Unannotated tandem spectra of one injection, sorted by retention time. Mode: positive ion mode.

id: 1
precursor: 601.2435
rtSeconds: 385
mass_to_charge: [133.089,151.112,164.077,166.095,177.115,201.081,218.093,233.083,239.166,261.113,317.701,321.251,337.112,338.108,351.221,365.135,366.149,385.695,477.295,503.316,594.427,594.909]
i: [11,9,8,12,14,8,9,10,8,41,8,11,11,8,8,100,25,8,10,9,13,16]

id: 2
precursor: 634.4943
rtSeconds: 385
mass_to_charge: [93.071,118.075,121.071,122.064,131.070,133.086,147.077,175.094,181.971,246.007,247.208,291.230,335.251,337.107,338.106,439.133,447.220,491.294,591.273,617.423,618.423,619.410]
i: [17,16,22,16,18,22,16,16,18,18,30,19,16,100,24,18,16,31,16,69,51,19]

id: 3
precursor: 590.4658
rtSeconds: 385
mass_to_charge: [108.054,133.083,149.095,177.164,212.135,229.159,246.122,252.151,291.228,295.690,306.917,379.178,403.264,447.259,485.352,544.659,559.332,573.397,574.416,575.419,578.100,588.361]
i: [21,43,21,23,27,26,22,23,23,25,27,32,21,38,33,26,23,100,42,26,25,28]

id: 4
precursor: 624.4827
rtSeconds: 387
mass_to_charge: [133.084,163.093,183.210,188.102,189.170,199.127,279.031,283.262,320.759,323.100,333.192,341.213,342.184,365.127,397.745,399.265,410.290,618.403,620.911,621.410,622.388,622.874]
i: [67,26,31,26,28,25,23,24,24,23,44,23,30,27,27,23,26,26,46,28,100,43]

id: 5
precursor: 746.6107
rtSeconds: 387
mass_to_charge: [105.031,147.118,161.063,185.093,225.170,264.039,273.130,284.847,311.020,313.279,378.207,396.164,421.236,435.229,459.280,462.310,472.909,484.135,491.239,695.302,729.533,744.550]
i: [17,17,21,19,19,23,17,19,17,19,19,17,26,20,18,18,21,18,21,18,38,100]

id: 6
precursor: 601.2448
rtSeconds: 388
mass_to_charge: [99.046,104.088,105.034,106.037,117.092,133.089,144.077,168.110,191.120,221.139,233.079,252.173,261.107,262.114,332.680,347.200,365.135,532.391,593.916,594.417,595.417,596.384]
i: [25,22,47,27,23,44,24,23,22,38,34,25,46,24,23,24,100,27,79,35,32,41]

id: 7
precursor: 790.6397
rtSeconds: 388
mass_to_charge: [113.063,117.090,121.067,133.090,169.076,169.107,196.119,277.098,285.065,297.069,411.313,468.250,543.273,601.948,639.202,680.165,711.433,744.022,773.572,774.578,787.440,788.569]
i: [25,47,30,23,26,23,24,24,27,24,25,25,27,31,31,24,29,27,25,29,24,100]

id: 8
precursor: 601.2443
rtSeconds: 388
mass_to_charge: [133.087,149.060,150.971,163.070,166.090,177.111,194.094,230.150,232.130,233.076,276.159,290.191,309.189,365.134,366.140,475.810,502.818,503.307,542.254,593.911,594.908,597.912]
i: [25,10,11,18,12,16,11,10,18,19,24,11,11,100,20,10,15,19,11,23,22,12]

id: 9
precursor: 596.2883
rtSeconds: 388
mass_to_charge: [105.033,106.037,133.087,149.059,163.075,164.080,177.115,193.084,194.090,221.117,243.155,271.264,301.213,331.166,341.099,342.105,369.136,395.855,399.143,415.258,419.247,589.373]
i: [55,15,12,78,100,22,7,24,9,33,7,8,7,8,27,12,13,8,11,9,7,8]

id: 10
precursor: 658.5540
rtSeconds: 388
mass_to_charge: [95.052,133.085,163.072,191.139,221.143,265.163,305.157,329.843,334.747,342.758,365.136,366.137,370.092,371.060,375.247,434.243,446.825,639.467,640.465,641.482,642.489,656.495]
i: [23,26,23,27,23,33,28,30,22,23,100,37,25,24,24,23,22,47,27,64,53,52]

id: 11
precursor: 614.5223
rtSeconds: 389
mass_to_charge: [93.066,133.086,151.049,177.114,186.084,210.121,225.809,227.207,239.107,309.185,319.222,320.240,341.217,372.199,375.193,493.768,516.328,576.428,595.439,597.461,598.464,612.470]
i: [29,26,28,32,24,33,25,24,25,46,39,61,40,28,25,26,25,28,26,100,46,60]

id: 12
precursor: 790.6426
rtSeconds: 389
mass_to_charge: [129.073,134.109,177.130,181.111,203.057,221.137,265.165,278.112,290.197,299.184,303.194,319.216,363.197,366.143,377.248,420.693,520.751,521.255,609.293,611.798,773.567,788.571]
i: [62,52,62,57,62,55,85,52,52,62,57,65,60,52,60,55,52,52,57,65,77,100]

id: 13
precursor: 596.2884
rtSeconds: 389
mass_to_charge: [91.904,97.933,105.033,133.086,149.060,150.063,161.118,163.074,164.080,188.116,189.151,193.086,194.088,221.117,298.174,341.102,342.109,349.204,369.129,399.141,400.144,415.265]
i: [7,7,56,8,68,9,8,100,18,7,6,46,13,29,7,42,9,7,16,21,18,7]

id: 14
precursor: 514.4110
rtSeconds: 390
mass_to_charge: [133.087,177.116,199.890,200.127,342.783,375.193,414.760,417.255,471.833,476.830,505.860,506.365,506.867,508.294,508.340,508.842,509.345,510.849,511.392,512.004,512.323,512.818]
i: [32,14,16,15,16,17,20,15,15,28,100,74,23,15,86,36,22,21,14,18,83,32]

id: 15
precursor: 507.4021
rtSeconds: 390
mass_to_charge: [102.073,124.080,133.085,177.110,188.102,199.125,234.076,257.248,295.683,315.288,406.249,414.759,429.319,430.321,497.847,498.851,499.356,499.859,501.829,502.331,505.310,505.864]
i: [20,16,21,21,24,15,16,25,38,24,20,21,58,18,22,69,65,22,24,28,22,100]

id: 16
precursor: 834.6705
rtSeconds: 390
mass_to_charge: [143.087,212.129,216.958,265.164,365.130,369.255,401.162,459.271,479.230,501.245,514.996,552.591,605.598,627.797,723.838,736.849,754.968,770.796,817.586,818.598,823.349,832.592]
i: [67,58,55,87,58,55,67,62,62,100,58,58,67,67,60,55,55,60,78,80,55,75]

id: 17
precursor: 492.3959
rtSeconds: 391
mass_to_charge: [124.078,133.083,143.147,176.115,177.115,222.143,224.777,249.170,271.136,283.156,298.174,339.731,340.215,407.752,475.815,483.849,484.349,484.854,486.329,486.829,490.313,490.813]
i: [10,30,10,10,10,10,10,10,10,16,17,10,12,11,11,100,58,17,58,22,37,22]

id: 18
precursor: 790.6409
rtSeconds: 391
mass_to_charge: [89.057,127.156,133.084,177.135,191.111,221.135,293.179,301.158,309.189,321.215,353.215,371.160,458.816,510.327,567.265,642.449,679.289,723.100,773.552,774.570,775.562,788.556]
i: [17,18,24,17,20,26,18,29,19,29,28,21,20,18,21,19,19,21,100,46,23,20]

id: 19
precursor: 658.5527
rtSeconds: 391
mass_to_charge: [127.147,133.086,161.073,177.115,295.680,296.193,312.242,365.140,375.239,379.209,486.829,506.964,538.344,597.352,609.366,620.425,639.461,641.485,642.483,643.508,644.476,656.489]
i: [45,64,31,29,30,29,32,61,30,30,34,30,30,30,37,30,39,100,34,34,39,74]

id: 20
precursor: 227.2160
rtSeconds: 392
mass_to_charge: [93.069,97.100,105.034,107.087,109.102,111.082,111.117,121.101,125.095,125.132,135.116,139.110,149.060,149.131,153.127,154.134,157.119,186.962,191.180,192.182,209.188,210.196]
i: [11,24,15,11,26,20,12,33,38,22,55,26,15,34,32,12,20,14,100,13,51,12]

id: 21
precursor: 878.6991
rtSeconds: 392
mass_to_charge: [115.051,123.084,133.086,176.993,177.117,245.131,255.979,262.178,343.358,367.015,398.229,420.168,512.895,516.355,609.293,651.872,729.649,766.788,785.004,861.623,863.607,875.516]
i: [28,26,48,27,51,26,27,26,29,26,26,29,27,27,32,34,28,28,28,100,28,27]

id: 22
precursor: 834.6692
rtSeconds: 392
mass_to_charge: [133.084,177.114,215.094,277.091,283.165,315.293,353.984,392.249,406.970,417.230,418.104,457.275,466.407,505.752,519.287,559.267,587.903,608.317,656.327,817.588,818.591,820.596]
i: [20,36,18,15,19,15,15,18,16,17,16,15,17,19,14,15,19,17,14,100,73,17]

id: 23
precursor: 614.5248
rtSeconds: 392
mass_to_charge: [119.049,123.081,133.084,159.113,199.115,206.146,207.049,221.134,223.156,252.170,283.173,337.111,365.128,415.248,416.259,475.182,492.148,503.719,524.830,527.354,597.456,599.484]
i: [19,31,56,19,21,23,19,35,22,20,31,21,35,34,19,22,19,21,30,22,100,22]

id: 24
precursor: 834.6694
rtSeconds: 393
mass_to_charge: [89.059,117.089,133.083,177.112,179.072,221.135,271.259,295.160,309.189,315.284,355.680,397.239,411.091,528.311,564.328,577.493,639.278,724.298,817.583,818.595,819.595,832.593]
i: [16,21,19,22,18,14,21,15,25,16,14,21,16,16,14,15,14,14,100,62,20,14]

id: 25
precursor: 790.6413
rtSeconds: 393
mass_to_charge: [89.062,133.085,134.088,167.109,178.134,182.110,193.107,207.063,215.082,221.135,265.166,331.151,337.104,451.342,598.801,610.648,725.294,743.843,773.560,774.562,774.626,775.559]
i: [21,34,19,16,17,19,16,19,18,27,30,20,24,21,19,19,18,18,100,45,26,28]

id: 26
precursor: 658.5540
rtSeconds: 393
mass_to_charge: [113.139,133.085,134.094,177.111,188.105,189.039,221.139,228.239,241.799,243.152,249.119,309.200,315.291,343.126,459.293,482.255,592.439,615.404,626.387,641.480,642.494,656.498]
i: [11,11,11,22,16,11,19,11,11,12,11,15,26,11,24,11,11,11,13,100,32,29]

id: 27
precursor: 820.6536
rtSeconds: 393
mass_to_charge: [117.089,133.088,135.099,177.122,219.107,257.237,265.170,316.292,337.116,340.010,354.058,442.289,455.105,485.286,495.510,544.604,617.388,635.386,661.651,750.511,804.562,817.577]
i: [37,37,37,55,38,37,37,35,35,38,43,38,38,37,42,45,38,42,42,37,38,100]

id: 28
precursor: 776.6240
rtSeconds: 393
mass_to_charge: [127.153,133.085,134.091,147.080,153.049,177.112,183.210,219.125,221.141,257.250,271.254,309.190,317.697,397.245,575.273,591.352,600.539,707.500,759.547,760.557,773.565,775.080]
i: [21,38,26,20,21,79,20,20,72,31,30,39,21,29,22,42,25,26,100,40,54,22]

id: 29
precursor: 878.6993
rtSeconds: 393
mass_to_charge: [177.112,193.096,203.094,315.277,403.903,449.232,510.610,536.330,548.262,611.784,630.310,631.299,641.340,671.842,679.403,748.334,765.263,782.365,837.271,839.108,861.611,862.622]
i: [58,66,61,87,63,63,63,61,63,71,58,58,68,61,68,66,61,63,68,68,100,74]

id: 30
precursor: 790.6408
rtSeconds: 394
mass_to_charge: [126.140,133.086,164.023,177.109,183.218,219.122,221.138,258.042,265.170,271.268,309.203,353.225,397.236,456.238,510.255,591.385,674.504,728.242,730.557,773.557,774.564,789.011]
i: [18,33,16,49,16,19,25,16,17,17,24,21,17,17,16,22,17,17,20,100,38,18]

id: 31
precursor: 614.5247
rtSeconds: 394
mass_to_charge: [111.040,133.085,155.091,177.111,183.216,221.138,233.069,276.156,298.741,343.276,354.223,359.307,399.068,415.254,416.272,459.301,487.242,508.716,560.372,597.454,598.456,612.469]
i: [14,42,16,28,15,32,20,16,19,14,14,17,14,30,22,14,14,14,16,100,28,19]

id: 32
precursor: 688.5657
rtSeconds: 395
mass_to_charge: [133.085,177.112,221.136,227.234,257.249,265.161,265.829,301.271,309.194,315.290,316.302,327.202,353.212,397.238,503.303,504.313,671.494,672.493,673.505,676.494,685.510,686.513]
i: [18,27,37,17,17,42,14,15,24,17,14,17,27,17,26,22,100,54,17,15,51,30]

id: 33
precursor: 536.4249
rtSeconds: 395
mass_to_charge: [124.082,127.147,133.086,177.111,178.117,271.263,309.193,333.196,337.094,436.772,437.278,439.251,469.211,511.024,519.369,527.877,528.376,528.882,529.382,530.350,530.861,531.344]
i: [15,11,18,24,14,10,14,11,9,18,22,22,9,14,11,100,51,20,11,41,16,11]

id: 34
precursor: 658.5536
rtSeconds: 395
mass_to_charge: [115.952,133.088,177.110,189.042,207.054,221.140,271.263,313.131,315.286,337.100,416.865,424.266,459.280,460.275,561.394,562.399,597.473,641.482,642.483,643.491,656.478,656.934]
i: [7,10,11,9,10,18,10,8,11,9,8,10,35,8,19,8,8,100,51,12,9,12]

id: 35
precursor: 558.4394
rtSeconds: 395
mass_to_charge: [117.091,124.079,127.149,133.088,163.075,177.114,320.183,375.198,458.789,461.926,508.703,530.358,543.329,548.349,549.892,550.388,550.887,551.894,552.366,552.870,553.363,556.435]
i: [22,25,15,75,21,15,15,19,21,16,17,19,15,24,100,46,21,25,31,26,26,20]

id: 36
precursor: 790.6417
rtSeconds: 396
mass_to_charge: [118.093,133.086,147.114,177.113,241.150,258.125,315.295,316.310,441.273,475.308,476.831,530.255,570.614,574.606,591.355,636.802,712.824,749.461,749.739,773.565,774.562,775.570]
i: [13,32,14,28,13,13,23,14,14,16,14,17,14,15,24,14,14,14,15,100,44,37]

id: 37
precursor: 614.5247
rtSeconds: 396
mass_to_charge: [113.135,133.084,177.113,183.213,188.105,205.137,221.140,265.168,271.261,283.028,283.178,309.190,315.290,337.106,353.226,415.255,416.254,421.345,590.282,597.457,598.460,599.457]
i: [4,19,11,10,5,6,8,6,8,4,6,5,7,6,5,24,7,4,4,100,34,14]

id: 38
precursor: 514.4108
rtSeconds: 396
mass_to_charge: [133.086,199.125,228.960,276.159,309.176,317.703,397.253,406.248,406.750,414.761,415.258,417.238,475.312,483.851,505.862,506.363,506.868,507.368,508.339,508.840,509.343,512.411]
i: [21,9,8,10,9,11,7,24,8,18,8,16,8,12,100,94,22,8,51,21,15,10]

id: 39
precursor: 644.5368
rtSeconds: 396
mass_to_charge: [133.085,134.091,157.063,177.110,183.099,243.149,257.249,271.262,287.181,301.267,327.205,365.138,397.239,416.262,423.954,429.366,442.720,627.470,628.472,631.434,641.479,642.486]
i: [50,22,22,72,22,23,26,23,24,27,28,28,28,32,24,28,22,89,72,28,100,43]

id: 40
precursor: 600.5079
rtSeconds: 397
mass_to_charge: [131.066,133.085,169.196,177.111,193.084,222.141,257.246,265.170,272.260,301.274,309.188,309.231,353.215,365.134,366.137,415.254,495.383,583.441,584.443,585.447,597.461,598.463]
i: [11,33,9,33,7,8,22,10,11,13,8,11,18,22,11,24,11,100,38,7,11,18]

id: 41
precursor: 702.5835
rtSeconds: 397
mass_to_charge: [133.086,175.132,254.150,265.168,265.201,327.207,331.213,343.155,344.184,365.133,366.128,397.239,503.309,574.815,594.924,605.423,606.419,685.512,686.514,687.511,693.982,700.536]
i: [26,10,10,16,11,10,11,12,12,31,13,11,35,11,10,42,14,100,38,17,11,16]

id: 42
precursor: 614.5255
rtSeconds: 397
mass_to_charge: [103.025,103.078,133.085,173.158,177.112,221.138,231.198,265.167,271.261,285.018,309.196,315.288,337.109,415.254,416.257,525.317,538.602,581.299,582.852,597.457,598.459,599.466]
i: [5,5,19,6,14,22,6,10,11,6,11,16,13,34,9,6,5,5,5,100,54,20]

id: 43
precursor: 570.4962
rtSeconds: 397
mass_to_charge: [117.089,127.152,133.085,145.102,177.111,221.137,265.163,271.265,283.177,309.195,315.293,327.202,337.103,365.138,371.227,372.232,509.411,536.432,538.829,553.429,554.430,555.442]
i: [4,3,7,3,18,4,6,15,4,4,13,7,4,4,20,4,5,4,4,100,19,8]

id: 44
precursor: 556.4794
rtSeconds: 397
mass_to_charge: [133.087,151.081,177.113,178.117,199.126,213.221,221.141,232.127,243.149,257.248,265.164,301.275,309.190,315.290,371.226,372.230,451.364,536.307,539.414,540.420,553.439,554.825]
i: [18,5,18,8,9,7,7,5,6,15,7,20,8,6,23,5,6,5,100,35,6,5]

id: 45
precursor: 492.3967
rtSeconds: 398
mass_to_charge: [133.087,177.110,183.212,198.832,252.167,265.163,333.191,339.714,375.193,392.749,393.248,395.225,395.727,397.239,475.828,483.849,484.350,484.854,486.329,486.826,487.343,489.369]
i: [9,10,7,5,7,5,10,6,5,27,15,23,7,5,7,100,66,20,51,15,9,10]

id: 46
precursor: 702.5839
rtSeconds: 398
mass_to_charge: [100.995,105.034,133.086,163.075,177.112,184.217,205.142,221.141,309.189,315.287,353.207,365.134,371.221,463.568,485.293,503.307,605.418,606.421,642.484,685.506,686.514,687.506]
i: [7,11,28,10,11,7,7,21,15,16,9,26,11,8,8,24,20,12,9,100,25,15]

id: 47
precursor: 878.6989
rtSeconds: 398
mass_to_charge: [105.033,117.092,133.088,177.110,213.022,221.141,265.204,267.186,271.264,309.184,315.288,397.244,413.187,628.784,657.917,679.392,679.431,697.806,796.545,861.614,862.618,875.538]
i: [11,11,37,20,11,14,11,11,13,11,16,22,12,11,13,18,15,11,11,100,31,13]

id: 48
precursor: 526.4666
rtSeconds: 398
mass_to_charge: [127.154,133.085,137.052,139.152,177.112,221.138,239.142,243.147,249.179,265.161,271.261,315.290,316.291,327.202,328.202,421.356,447.372,465.374,509.403,510.409,511.405,512.415]
i: [5,13,4,4,10,16,6,5,4,5,6,12,4,41,5,4,4,5,100,29,6,4]

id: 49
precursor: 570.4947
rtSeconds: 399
mass_to_charge: [133.086,166.121,177.111,183.213,221.139,222.143,265.166,271.262,283.173,309.191,315.290,316.315,337.104,353.214,371.228,372.233,385.141,480.794,509.432,553.432,554.438,555.439]
i: [20,7,22,18,11,9,17,9,8,9,11,7,9,9,52,17,7,8,7,100,41,14]

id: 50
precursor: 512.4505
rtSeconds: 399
mass_to_charge: [133.086,163.985,169.194,177.112,221.139,222.144,257.247,265.168,301.270,327.198,328.204,404.223,406.248,414.762,459.289,495.387,496.390,497.400,497.872,506.365,506.888,509.401]
i: [39,10,11,30,28,9,17,13,22,63,17,11,22,26,9,100,41,10,10,21,9,14]

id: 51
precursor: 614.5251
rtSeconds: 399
mass_to_charge: [125.130,133.084,177.112,178.117,221.139,265.159,271.271,302.208,309.193,315.288,316.294,321.754,327.200,337.112,377.328,415.255,416.257,524.821,554.413,597.459,598.462,599.474]
i: [6,18,20,9,18,14,9,7,13,18,10,6,13,10,11,37,8,6,7,100,36,9]

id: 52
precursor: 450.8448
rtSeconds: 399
mass_to_charge: [133.086,177.111,199.127,221.136,243.152,254.138,340.207,340.706,348.722,349.224,351.199,352.208,362.223,431.812,439.823,440.325,440.829,442.301,442.801,443.303,448.334,448.837]
i: [35,23,12,19,16,16,17,12,14,18,43,14,29,22,71,48,16,100,47,24,25,32]

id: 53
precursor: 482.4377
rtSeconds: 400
mass_to_charge: [109.100,133.086,155.098,177.112,183.208,199.116,221.136,240.117,251.230,265.158,283.173,284.180,315.292,377.320,379.329,384.232,450.287,450.778,451.292,465.378,466.381,467.387]
i: [5,21,4,22,7,5,8,5,5,8,42,13,8,5,4,7,7,6,5,100,26,5]

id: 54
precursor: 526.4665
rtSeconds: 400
mass_to_charge: [117.090,133.086,135.101,177.109,188.102,196.130,199.125,221.139,265.164,271.264,272.264,283.180,309.189,315.293,327.201,381.691,421.359,507.278,509.404,510.407,511.411,524.757]
i: [7,18,6,17,6,6,7,10,7,8,6,6,8,7,49,6,6,6,100,49,11,6]

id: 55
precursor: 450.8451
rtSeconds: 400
mass_to_charge: [133.086,177.113,188.107,199.128,210.115,221.139,232.128,254.137,340.206,348.725,349.231,351.198,351.703,362.219,371.229,439.823,440.325,440.825,442.298,442.803,448.337,448.834]
i: [23,23,24,30,33,29,21,35,44,28,24,84,30,39,25,100,94,47,97,88,54,22]

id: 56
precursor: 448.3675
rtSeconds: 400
mass_to_charge: [133.084,177.112,183.203,257.183,271.262,301.220,320.738,333.195,340.206,345.231,348.726,349.225,351.200,351.697,431.304,431.810,439.824,440.323,440.825,442.300,442.806,443.306]
i: [13,11,8,8,10,11,8,18,19,9,41,14,37,16,10,15,81,46,19,100,38,12]

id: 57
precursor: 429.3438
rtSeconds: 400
mass_to_charge: [102.070,133.085,134.088,155.100,162.061,166.087,177.113,188.100,195.115,221.137,232.126,233.066,244.130,247.156,289.155,318.194,318.699,323.228,329.190,377.202,415.259,427.318]
i: [29,100,48,25,28,70,43,80,27,34,67,37,26,26,33,43,53,31,45,30,25,26]

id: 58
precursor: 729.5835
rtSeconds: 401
mass_to_charge: [90.106,133.086,141.172,177.111,221.139,222.137,227.237,265.166,266.165,271.259,290.174,309.188,315.291,328.209,353.210,359.310,416.068,489.901,547.332,553.434,663.464,727.304]
i: [23,100,23,54,34,28,36,26,32,42,25,62,50,35,31,26,28,26,70,26,36,39]

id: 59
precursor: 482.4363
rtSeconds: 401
mass_to_charge: [99.116,124.083,133.085,146.089,177.110,199.124,221.138,221.184,227.249,263.142,265.157,266.137,271.269,283.174,284.181,315.287,381.198,384.235,450.286,465.378,466.382,467.384]
i: [5,5,20,5,15,4,5,5,5,4,5,5,7,65,22,5,4,8,8,100,24,10]

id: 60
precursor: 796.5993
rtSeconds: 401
mass_to_charge: [105.072,118.090,143.083,201.118,272.251,289.162,338.109,356.307,425.286,439.229,457.007,470.982,472.563,482.994,485.242,609.951,679.299,775.572,792.604,793.462,793.594,794.579]
i: [16,15,17,14,15,14,15,20,17,14,17,14,18,27,14,17,17,26,67,27,100,23]

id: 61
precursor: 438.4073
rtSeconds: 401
mass_to_charge: [113.133,133.086,134.999,155.097,177.113,178.118,183.212,221.134,223.161,227.241,239.150,240.149,259.161,265.162,327.198,337.178,340.208,348.290,406.248,417.751,421.353,422.356]
i: [10,48,9,10,16,15,13,18,9,12,64,17,9,12,9,12,12,9,11,11,100,36]

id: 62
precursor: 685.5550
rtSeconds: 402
mass_to_charge: [117.091,131.072,133.086,134.088,177.113,183.211,221.138,243.152,266.998,271.263,309.192,315.289,316.296,353.211,371.219,397.239,415.258,441.268,503.302,504.299,553.430,642.482]
i: [18,24,100,18,83,41,63,17,20,32,27,27,20,18,21,20,27,20,70,27,19,18]

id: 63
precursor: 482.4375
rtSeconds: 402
mass_to_charge: [113.134,133.084,155.096,177.111,183.208,221.136,230.114,243.158,256.116,265.164,271.259,283.174,284.180,315.286,327.200,378.330,381.695,384.737,444.097,465.378,466.379,467.389]
i: [5,28,5,16,16,11,5,5,5,6,9,70,8,13,6,5,5,6,6,100,35,8]

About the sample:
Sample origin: Homo sapiens
Acquired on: maXis
Study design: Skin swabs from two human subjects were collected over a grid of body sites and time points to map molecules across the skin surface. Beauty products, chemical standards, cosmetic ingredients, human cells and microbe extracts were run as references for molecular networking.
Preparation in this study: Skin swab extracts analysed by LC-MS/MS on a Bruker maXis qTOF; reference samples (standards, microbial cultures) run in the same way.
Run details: material: skin swab
Study: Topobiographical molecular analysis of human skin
